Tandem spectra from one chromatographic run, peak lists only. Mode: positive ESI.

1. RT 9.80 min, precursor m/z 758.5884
{"mass": [86.0939, 101.0708, 125.0025, 137.0568, 184.0776, 185.0805, 325.2172, 599.4982, 643.4525, 644.4512, 645.4544, 755.4462, 755.5927, 756.4757], "h": [7, 5, 10, 7, 100, 6, 5, 8, 34, 17, 5, 5, 6, 5]}

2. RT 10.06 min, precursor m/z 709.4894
{"mass": [95.0838, 134.9824, 453.2442, 573.5016, 575.5040, 576.5051, 577.5076, 595.4587, 597.4891, 598.4778, 599.5048, 706.1595, 706.5020, 706.8138], "h": [18, 15, 15, 12, 64, 25, 13, 29, 100, 30, 18, 13, 24, 20]}

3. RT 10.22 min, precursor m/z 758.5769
{"mass": [125.0028, 184.0767, 325.2119, 327.2295, 337.2660, 453.2355, 599.5118, 643.4575, 644.4640, 662.4797, 749.8410, 755.4657, 756.1850, 756.9907], "h": [7, 100, 3, 6, 5, 5, 3, 21, 11, 3, 4, 9, 4, 3]}

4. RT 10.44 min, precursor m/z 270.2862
{"mass": [226.2600, 230.1405, 270.2836], "h": [5, 10, 100]}

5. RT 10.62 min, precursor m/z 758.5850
{"mass": [124.9996, 156.9637, 184.0758, 185.0799, 325.2058, 345.1900, 349.1928, 453.2198, 475.2318, 599.4899, 643.4538, 755.4601, 755.7605, 756.4571], "h": [36, 5, 100, 6, 4, 6, 6, 4, 3, 4, 14, 13, 4, 5]}

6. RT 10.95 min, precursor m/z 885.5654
{"mass": [519.2405, 547.2312, 548.2349, 549.2354, 579.2565, 580.2576, 589.2436, 606.2446, 607.2502, 608.2567, 609.2581, 857.5573, 858.5543, 885.5634], "h": [4, 96, 41, 8, 14, 7, 4, 45, 100, 41, 6, 4, 4, 5]}

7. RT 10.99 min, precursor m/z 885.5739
{"mass": [473.1779, 475.2068, 519.2374, 520.2355, 547.2310, 548.2389, 549.2371, 579.2531, 580.2595, 606.2443, 607.2515, 608.2560, 609.2673, 610.2650], "h": [4, 4, 4, 4, 86, 34, 7, 20, 7, 38, 100, 39, 9, 4]}

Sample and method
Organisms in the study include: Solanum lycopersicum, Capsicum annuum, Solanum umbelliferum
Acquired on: micrOTOF-Q II
Study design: Untargeted LC-MS/MS metabolomics of dissected aerial tissues of nightshade plants (tomato, pepper, bluewitch nightshade) to map metabolite distribution across plant parts for 3D ion maps. Tissue types such as leaf, stem, flower and fruit are compared.
Extract: ethyl acetate:methanol:water 2:2:1
Material: stem
Project: 3D Nightshades MTQ
Accession: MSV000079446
